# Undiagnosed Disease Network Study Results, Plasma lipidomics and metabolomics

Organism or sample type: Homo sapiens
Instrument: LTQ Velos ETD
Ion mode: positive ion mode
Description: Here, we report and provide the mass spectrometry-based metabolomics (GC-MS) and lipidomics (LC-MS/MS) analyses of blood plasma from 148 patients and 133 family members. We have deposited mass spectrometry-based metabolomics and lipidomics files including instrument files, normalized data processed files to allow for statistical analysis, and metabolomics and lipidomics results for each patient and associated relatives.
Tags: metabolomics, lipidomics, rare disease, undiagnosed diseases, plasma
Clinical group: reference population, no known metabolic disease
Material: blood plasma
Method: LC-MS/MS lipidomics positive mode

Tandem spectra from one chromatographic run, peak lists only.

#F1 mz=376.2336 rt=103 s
MAJOR: 157.0266,359.0490
MODERATE: 99.0157,341.2513
MINOR: 96.9920,101.0341,111.1282,113.0964,115.0334,123.1217,169.1235,299.1582,301.1328,331.2723

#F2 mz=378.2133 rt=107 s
MAJOR: 99.0947,115.0608,141.0709,157.0920,360.2184,361.2690
MODERATE: 101.1379,111.0956,123.1095,171.1483,248.1627,290.1675,318.1874,343.2134

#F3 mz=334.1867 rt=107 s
MAJOR: 317.1537
MODERATE: 97.0814,99.0269,101.0901,109.1151,113.0142,115.1103,123.1332,157.1525,167.0772,169.0768,171.0591,299.1743,316.2552

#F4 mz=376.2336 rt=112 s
MAJOR: 157.0447,359.0334
MODERATE: 99.0236,341.0834
MINOR: 97.0504,101.1199,113.1005,115.1348,123.1513,169.0813,171.0644,246.2182,299.2247,313.1441

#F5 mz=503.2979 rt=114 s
MAJOR: 264.2689,280.2645,503.3039
MODERATE: 97.0646,99.0816,113.0609,119.8654,123.0416,123.0803,133.0862,137.9726,181.0843,195.1010,265.2719

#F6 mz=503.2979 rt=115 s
MAJOR: 485.1598,486.1927
MODERATE: 264.2355,280.2950,286.2308,373.2242,405.0838,415.1896,443.2234,445.2425,457.2636,459.1862,467.3378,468.2564

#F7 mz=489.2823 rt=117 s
MAJOR: 471.3700,472.3036,480.8637
MODERATE: 123.1603,359.2476,391.1485,401.2484,412.4780,429.2686,445.3415,454.3422,470.6808
MINOR: 389.1921,431.3161

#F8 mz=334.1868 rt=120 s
MAJOR: 317.1966
MODERATE: 99.1024,101.1367,109.0735,111.0290,113.0201,115.0280,149.0957,157.1180,167.1524,169.1543,171.1057,299.1522,316.2744

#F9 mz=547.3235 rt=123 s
MAJOR: 529.4148,538.7587
MODERATE: 258.7929,280.7949,417.2466,487.3962,512.2926,515.7172,516.3984,528.5545,530.3421,539.4069,547.3214
MINOR: 503.2921

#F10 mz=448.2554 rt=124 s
MAJOR: 431.2324
MODERATE: 97.0498,99.0708,108.9981,113.1219,115.0403,123.0303,169.0544,318.1108,371.1376,385.3118,403.2544,413.1889,430.3463

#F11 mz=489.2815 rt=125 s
MAJOR: 471.2959,472.2578,480.2428,480.8971
MODERATE: 359.2942,369.2115,391.1429,429.2769,443.4243,444.3736,454.2341,457.1624,470.5519,483.2573

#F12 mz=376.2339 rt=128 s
MAJOR: 157.1032,341.2113,359.2067
MODERATE: 97.0860,99.0486,113.0496,299.1379,331.1245
MINOR: 109.1191,111.0623,123.0989,169.1526,171.1250,313.1129

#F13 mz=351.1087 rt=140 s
MAJOR: 103.8558,121.8839,123.0808,127.8640,156.0859,193.0781,261.8676,263.1317,290.2645,291.1555,333.2097,333.2423

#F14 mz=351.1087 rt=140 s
MAJOR: 333.2207
MODERATE: 291.1836,293.2541,305.1985,315.2514
MINOR: 123.0491,171.1676,193.1306,210.9408,263.2633,277.2921,309.2652,319.2071,334.1401

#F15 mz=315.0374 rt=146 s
MAJOR: 287.1800,297.1255
MODERATE: 283.0388
MINOR: 219.0846,255.2755,269.2772,270.1886,297.9788,300.3090

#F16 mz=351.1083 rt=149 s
MAJOR: 333.3391
MODERATE: 291.1791,293.1441,305.3053,315.3187,319.2234,323.2826
MINOR: 123.0696,193.1457,210.1042,211.1655,297.1923,307.3008,309.2292

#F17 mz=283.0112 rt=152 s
MAJOR: 89.0979,133.0397,177.0820
MODERATE: 195.2025,239.1891,265.2104
MINOR: 151.1053,209.0995,221.1487,225.0633,229.2374,237.2488,241.1748,255.2155

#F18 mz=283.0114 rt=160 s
MAJOR: 89.0342,133.0191,177.0649
MODERATE: 195.0152,209.0387,221.0781,239.1974,265.1415
MINOR: 137.0489,181.1310,223.1414,225.0700,237.1328,251.2163

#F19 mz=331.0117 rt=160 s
MAJOR: 331.0117
MINOR: 104.9924,132.9878,147.0037,151.0525,235.1092,248.9656,249.0022,249.0601,249.1092,253.1209,262.9814,271.0938,298.9845

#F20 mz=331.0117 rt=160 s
MAJOR: 248.9917,263.1188,299.0355,313.1951
MODERATE: 175.1125,203.1359,253.1611,264.2380,271.0679,273.1011,285.1188,298.3738,314.2105
MINOR: 247.9588

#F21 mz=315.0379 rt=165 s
MAJOR: 283.0182,287.2099,297.1452
MODERATE: 255.2260
MINOR: 99.0140,181.1755,183.1405,187.1176,211.1935,219.1962,227.1869,269.1840,284.0402,298.2026

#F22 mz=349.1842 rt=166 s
MAJOR: 289.2403,331.1924
MODERATE: 193.0856,205.0746,235.1911,247.1599,249.1352,261.2655,267.0342,291.2892,303.2311,307.2343,317.2143,332.2080

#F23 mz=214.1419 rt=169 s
MAJOR: 196.1415
MODERATE: 127.0276,154.1050,156.1851,168.1674,171.2003,178.2193,179.1497,182.2147,185.2146
MINOR: 142.1791,150.1579,195.1815,197.9450

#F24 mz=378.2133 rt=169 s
MAJOR: 97.0646,99.0440,101.0598,113.0597,115.0759,141.0913,197.8513,318.1395
MODERATE: 128.9842,142.0979,156.8272,289.2149,312.8888,344.2628

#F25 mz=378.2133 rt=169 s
MAJOR: 99.0617,115.0527,318.1247,360.2476,361.2762
MODERATE: 111.0980,113.0854,123.0533,141.1530,157.0322,248.0126,290.1704,343.1482,359.2306

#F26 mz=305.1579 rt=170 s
MAJOR: 287.0965
MODERATE: 191.1012,245.1491,259.2148,263.1169,269.2455,273.1072,288.0633
MINOR: 177.2255,205.1519,217.2107,231.1508,247.1638,260.9779

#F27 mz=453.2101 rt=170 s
MAJOR: 453.2162
MODERATE: 209.0792
MINOR: 123.0420,137.0577,193.0843,195.1000,223.0951,251.1259,267.1211,281.1371,323.1483,339.1760,365.1951,371.1631

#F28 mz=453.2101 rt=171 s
MAJOR: 393.1866,435.2454,453.2162
MODERATE: 209.1340,251.1191,267.0990,281.0953,295.1443,323.0977,339.1613,353.1475,365.1920,371.1861,421.2871

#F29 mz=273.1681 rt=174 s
MAJOR: 255.1712,256.2075
MODERATE: 199.2256,213.1479,215.2473,227.1606,231.1770
MINOR: 137.0876,173.1780,175.1608,191.1753,201.1293,209.0951,241.2260

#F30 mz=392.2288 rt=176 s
MAJOR: 374.3141,375.1527
MODERATE: 97.0508,99.1222,113.0194,115.1408,123.0639,149.0134,157.1115,329.1868,357.1185,383.1814
MINOR: 101.1204,384.1350

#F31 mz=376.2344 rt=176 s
MAJOR: 157.0368,359.1429
MODERATE: 97.0232,99.0229,113.0540,341.0853,358.3132
MINOR: 111.1306,115.0016,123.0678,141.1049,169.1340,299.1960,331.2430

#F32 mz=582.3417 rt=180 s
MAJOR: 564.3452
MODERATE: 184.0728,412.2234,482.2525,532.3845
MINOR: 295.0974,296.0816,297.0877,450.2139,482.9291,522.2336,550.3342,565.1902,582.3341

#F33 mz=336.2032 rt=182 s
MAJOR: 318.2520,319.2465
MODERATE: 99.0592,115.0343,123.0822,131.1621,276.2035,277.1957,278.2400,289.9971,300.2743,301.2561
MINOR: 111.1336,269.1871

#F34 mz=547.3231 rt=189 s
MAJOR: 529.4127,530.3476
MODERATE: 417.2425,459.2848,487.2651,489.2442,512.3784,515.3449,528.6836
MINOR: 269.0661,357.1866,501.2869,503.3522,511.2881

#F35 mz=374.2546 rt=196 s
MAJOR: 86.1188,146.1143,357.1939
MODERATE: 113.0768,297.2545,339.0919,356.2456
MINOR: 111.1145,169.1345,302.3256,311.2381,314.2321,329.2302,355.1999

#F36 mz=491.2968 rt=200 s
MAJOR: 474.4094,475.2958
MODERATE: 113.1305,123.0579,157.0529,362.2084,415.3775,432.2820,456.7539,457.4021,473.4177
MINOR: 404.2582,439.2164,483.7509

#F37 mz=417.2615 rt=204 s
MAJOR: 401.1850
MODERATE: 99.0693,157.0892,341.1897,355.1954,373.2355,383.1356,400.4842
MINOR: 97.1301,110.9969,123.0909,169.0288,358.1554,399.4122

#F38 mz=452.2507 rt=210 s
MAJOR: 388.2089,395.1703,396.1372,433.2554,434.2871
MODERATE: 97.0692,99.0122,113.0225,123.0704,387.1854,392.3050,394.2903,435.3539,443.6772

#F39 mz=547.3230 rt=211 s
MAJOR: 417.1481,529.4103,530.3079
MODERATE: 227.2154,357.1428,418.3232,449.1213,459.2981,487.2344,489.2952,512.0873,528.6613,541.0115
MINOR: 469.3051

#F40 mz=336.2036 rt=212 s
MAJOR: 318.2349,319.1983
MODERATE: 111.1343,215.2353,276.2426,278.2353,301.2112
MINOR: 101.1192,115.1459,123.1388,131.1100,169.2006,248.2879,290.2994

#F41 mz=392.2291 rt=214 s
MAJOR: 374.3038,375.1911
MODERATE: 97.0778,99.0493,111.1473,113.0602,115.0476,157.0923,262.2248,329.2517,341.2000,356.2921,357.2044
MINOR: 373.3368

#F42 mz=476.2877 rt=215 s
MAJOR: 459.3181,460.3015
MODERATE: 347.2284,417.2175,419.0507,441.3935,442.2863,458.2855
MINOR: 377.3925,384.7900,389.2339,421.2419,431.4926,433.3995

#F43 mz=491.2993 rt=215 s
MAJOR: 457.2735,474.4337,475.3397
MODERATE: 111.0756,113.0538,123.0662,125.1250,157.0969,362.2058,399.7615,425.2634,429.2941,432.3293,473.4005

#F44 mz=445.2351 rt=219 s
MAJOR: 427.2728,428.2583,429.0719
MODERATE: 271.2669,313.2107,382.2326,385.1988,387.2334,399.3198,409.2641,410.2894,413.2735,436.6967
MINOR: 381.2854

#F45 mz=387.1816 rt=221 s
MAJOR: 105.0636,281.0606
MODERATE: 127.0028,263.0944,369.2430
MINOR: 97.0406,119.0312,233.0554,255.1273,265.0705,327.1689,331.2114,341.2649,370.2654

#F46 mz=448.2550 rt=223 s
MAJOR: 430.4292,431.2567
MODERATE: 97.0592,99.0657,115.0938,123.0325,141.0781,157.0765,169.0396,318.2090,371.1636,385.1989,403.3077,413.2758

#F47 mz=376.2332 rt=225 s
MAJOR: 157.0362,341.1776,359.1970
MODERATE: 97.0251,99.0272,344.2486,358.3079
MINOR: 111.0829,113.0697,123.1619,141.1049,169.0823,313.2299,331.2439

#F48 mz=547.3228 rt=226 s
MAJOR: 417.3138,529.3760,530.3173
MODERATE: 487.0981,489.2450,512.3582,528.4986,538.1481
MINOR: 449.0911,459.3200,481.7773,503.4096,511.4696,515.2167

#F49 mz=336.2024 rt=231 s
MAJOR: 318.2838
MODERATE: 123.1013,273.1371,276.2521,290.2650,301.2251,319.2040
MINOR: 97.1178,101.0583,115.0540,157.1549,253.9025,278.0872,285.2084

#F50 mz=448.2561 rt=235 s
MAJOR: 413.2684,430.3612,431.1982
MODERATE: 97.0862,99.0472,115.0658,123.0868,157.0344,169.0986,318.1761,355.7285,392.1818,403.2685,429.3647

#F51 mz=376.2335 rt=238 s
MAJOR: 157.0405,359.2094
MODERATE: 99.0757,320.2348,341.2027,358.3417
MINOR: 97.1015,115.1441,123.1474,169.1862,246.2013,313.2743,331.2811,357.2995

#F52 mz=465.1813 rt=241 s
MAJOR: 387.1992,409.1472,433.1913
MINOR: 331.2258,377.0726,405.2681,446.4252,447.3204

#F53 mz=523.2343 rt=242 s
MAJOR: 465.1575,505.3476,514.1767,514.9069
MODERATE: 277.2038,321.2984,349.2959,365.1843,393.2535,423.3046,435.3052,463.2044,504.4712,506.3376

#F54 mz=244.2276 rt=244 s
MAJOR: 100.0797,226.2162,227.1844
MINOR: 54.9681,167.1716,169.1254,180.1845,185.9857,202.2173,212.2187

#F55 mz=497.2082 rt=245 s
MAJOR: 401.2057,419.1996,465.1869
MODERATE: 197.0333,447.1566,479.1981
MINOR: 245.0974,301.1729,367.1443,371.1932,409.1408,419.8364,440.1634,441.1400

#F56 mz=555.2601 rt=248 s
MAJOR: 123.0420,137.0579,181.0845,197.0586,209.0794,237.1103,401.2080
MODERATE: 133.0868,195.0998,245.0946,251.1268,253.1051,419.2198,423.0015

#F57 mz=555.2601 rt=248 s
MAJOR: 497.2012
MODERATE: 493.0230,537.3723
MINOR: 237.1196,253.0633,311.1482,425.2238,465.2812,467.2205,495.2915,499.1741,536.5439,538.3377,546.8474

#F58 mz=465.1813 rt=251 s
MAJOR: 387.2307,409.1465,433.1948
MINOR: 331.1776,369.2083,377.1581,447.3613

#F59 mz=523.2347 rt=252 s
MAJOR: 465.2191
MODERATE: 463.3939,504.7253,505.4218
MINOR: 279.2937,281.2358,291.2695,323.2133,349.1972,351.2577,393.1973,405.2444,409.3282,435.4790

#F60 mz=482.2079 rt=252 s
MAJOR: 465.2527
MODERATE: 464.4680
MINOR: 236.9974,297.2704,323.2036,351.2654,352.2759,367.2660,419.6987,421.2262,422.3126,425.3517,447.3896,463.3410

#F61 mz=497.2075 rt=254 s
MAJOR: 401.2522,419.2320,465.2027
MODERATE: 197.0742,447.2160,479.2353
MINOR: 245.1070,301.1349,371.2433,401.9028,409.1601,439.2269,440.1729,441.1565

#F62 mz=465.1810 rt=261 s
MAJOR: 387.2219,409.1748,433.1918
MINOR: 331.1977,377.1583,387.9009

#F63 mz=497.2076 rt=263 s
MAJOR: 401.2106,419.2037,465.1785
MODERATE: 197.0687,447.2018,479.1913
MINOR: 245.1880,301.2453,371.2191,409.2576,439.2008,440.1575,441.1525,465.7917

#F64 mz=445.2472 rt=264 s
MAJOR: 427.2344,428.2607
MODERATE: 385.2104,399.2656,401.3095,409.1293,410.3087,429.1685,436.7472
MINOR: 313.1242,329.2811,382.4114,387.2736,389.2992

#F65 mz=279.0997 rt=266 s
MAJOR: 261.1609,279.0974
MODERATE: 221.2003,233.2456,243.2203
MINOR: 109.1199,137.1555,151.1172,179.1591,205.1852,215.1632,219.2029,237.1494,251.1352

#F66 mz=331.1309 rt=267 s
MAJOR: 175.0201,275.0520
MODERATE: 231.0584
MINOR: 83.0853,101.0700,181.0685,227.0222,253.0771,271.3171,285.3121,301.2392,312.2838,313.1649,314.1506

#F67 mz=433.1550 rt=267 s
MAJOR: 377.0811
MODERATE: 321.0399
MINOR: 117.0301,147.0128,241.0363,347.0704,387.1970,388.1887,414.4261,415.2757,416.2377

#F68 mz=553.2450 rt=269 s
MAJOR: 495.1815,544.0649
MODERATE: 423.2543,465.2115,466.3203,535.4110
MINOR: 251.1933,309.2080,323.1836,358.9764,409.2209,478.1264,493.4078,545.0215

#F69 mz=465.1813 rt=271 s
MAJOR: 387.2242,433.2064
MODERATE: 409.1826
MINOR: 331.2400,377.1955,408.4038

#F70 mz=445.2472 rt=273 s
MAJOR: 427.3028,428.2336
MODERATE: 337.3013,369.2524,381.2687,382.4094,386.4217,391.2805,399.1396,409.3145,410.3138,426.4849,429.1360,436.8661

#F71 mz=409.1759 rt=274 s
MAJOR: 331.1141,377.1037,391.2484
MODERATE: 349.2780,351.2249,353.1505,363.2243,373.2668,390.4498
MINOR: 245.0749,295.1581,321.2473,352.0287,392.1540

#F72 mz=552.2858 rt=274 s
MAJOR: 465.1369
MODERATE: 506.3041,534.3785,535.2991,543.8864
MINOR: 123.0930,365.2177,437.1045,465.9188,490.1697,491.0718,492.2290,494.2085,533.7013

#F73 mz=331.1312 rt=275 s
MAJOR: 175.0281,231.0748,275.0944
MINOR: 83.0975,101.0711,181.0783,227.0968,253.0216,301.0841,313.1811,314.2667

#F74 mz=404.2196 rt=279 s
MAJOR: 387.1985
MODERATE: 311.6658,369.1449,386.4319
MINOR: 113.1278,123.0726,157.0518,274.0610,327.2639,329.2406,330.1778,341.2961,344.3411,385.3812

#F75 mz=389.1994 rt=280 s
MAJOR: 333.1372,389.1983
MODERATE: 332.1352
MINOR: 231.0842,277.0731,284.0075,284.7028,316.0543,331.1295,348.9445,350.0107

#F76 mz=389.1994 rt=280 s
MAJOR: 332.1730,333.1353
MODERATE: 331.1756
MINOR: 333.9351,371.2509

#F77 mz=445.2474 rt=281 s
MAJOR: 281.3216,385.4232,427.3762,428.3617,429.2143,436.8696
MODERATE: 237.0692,285.1561,299.1300,325.1865,327.1592,371.3046,401.0742,409.4045

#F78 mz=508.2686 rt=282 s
MAJOR: 122.0472
MODERATE: 490.3379,491.2277,499.7628
MINOR: 157.1181,377.0365,378.2415,408.3429,445.4544,447.2841,453.1576,473.2490,489.3500,498.7930

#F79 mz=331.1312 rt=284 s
MAJOR: 175.0145,231.0410,275.0762
MODERATE: 83.0445
MINOR: 101.1188,181.0134,227.0404,301.2522,313.1897,314.1705

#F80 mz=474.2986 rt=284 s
MAJOR: 457.2417
MODERATE: 387.2963,439.1026,456.3355
MINOR: 123.1466,169.1024,181.1012,255.1426,301.2269,397.2938,411.3163,429.2831,437.4654,455.4252

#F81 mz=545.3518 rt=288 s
MAJOR: 478.2779,527.4120,528.2916
MODERATE: 415.3145,444.6784,472.9850,479.1204,483.2069,485.1966,487.2679,509.3297,510.3347,513.4140,526.4359

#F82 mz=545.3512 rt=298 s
MAJOR: 478.3470,488.1920
MODERATE: 479.2403,495.4013,527.2435,528.2623,545.3576
MINOR: 341.1568,415.4503,451.4336,482.4761,483.2510,485.3862,510.3172

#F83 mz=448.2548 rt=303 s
MAJOR: 355.6856
MODERATE: 430.3843,431.1960
MINOR: 99.0524,115.0228,123.0353,141.1213,157.0756,169.0728,318.1558,347.1983,403.2037,413.1952,429.3942

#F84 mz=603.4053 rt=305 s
MAJOR: 545.4189
MODERATE: 510.0745,536.8990,585.5071,586.4724
MINOR: 473.3445,501.3111,510.9425,531.2559,543.4786,544.7939,568.4467,584.8416,594.9648

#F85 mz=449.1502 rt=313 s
MAJOR: 355.9344,393.0929
MODERATE: 356.7382,431.2921
MINOR: 333.0458,361.2608,370.7726,389.2376,391.4101,403.3563,413.3236,430.3348,432.3052,440.0034

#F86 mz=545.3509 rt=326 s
MAJOR: 478.2806
MODERATE: 444.4773
MINOR: 280.9106,445.3450,446.2865,462.9247,472.8773,479.2608,487.1183,509.5084,510.3821,527.3373,528.1806,536.6356

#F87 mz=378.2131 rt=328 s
MAJOR: 99.0474,113.0410,141.0887,248.1391,360.3237,361.2242
MODERATE: 101.0798,111.1091,115.1347,123.1028,157.0272,343.2709,359.3071,369.4023

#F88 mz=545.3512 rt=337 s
MAJOR: 272.2513,273.2768
MODERATE: 274.2534,445.3438,458.9984
MINOR: 446.2285,454.3017,459.8827,478.3696,482.8432,527.3159,528.3095,535.8736,536.4981

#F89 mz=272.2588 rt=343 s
MAJOR: 272.2547
MODERATE: 100.0875,254.2422,255.1308
MINOR: 104.1219,155.1703,230.2884

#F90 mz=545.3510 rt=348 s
MAJOR: 184.1678,445.4159,526.4376,527.4501,536.3087,537.0902
MODERATE: 185.9745,443.5067,451.0269,454.3892,487.3533,510.3252,519.1188,528.2836

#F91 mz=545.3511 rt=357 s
MAJOR: 526.5177,527.4561
MODERATE: 185.0281,255.2765,415.2955,443.3779,474.7261,479.0058,485.3364,487.3811,495.1402,509.5745,513.4705,528.3808
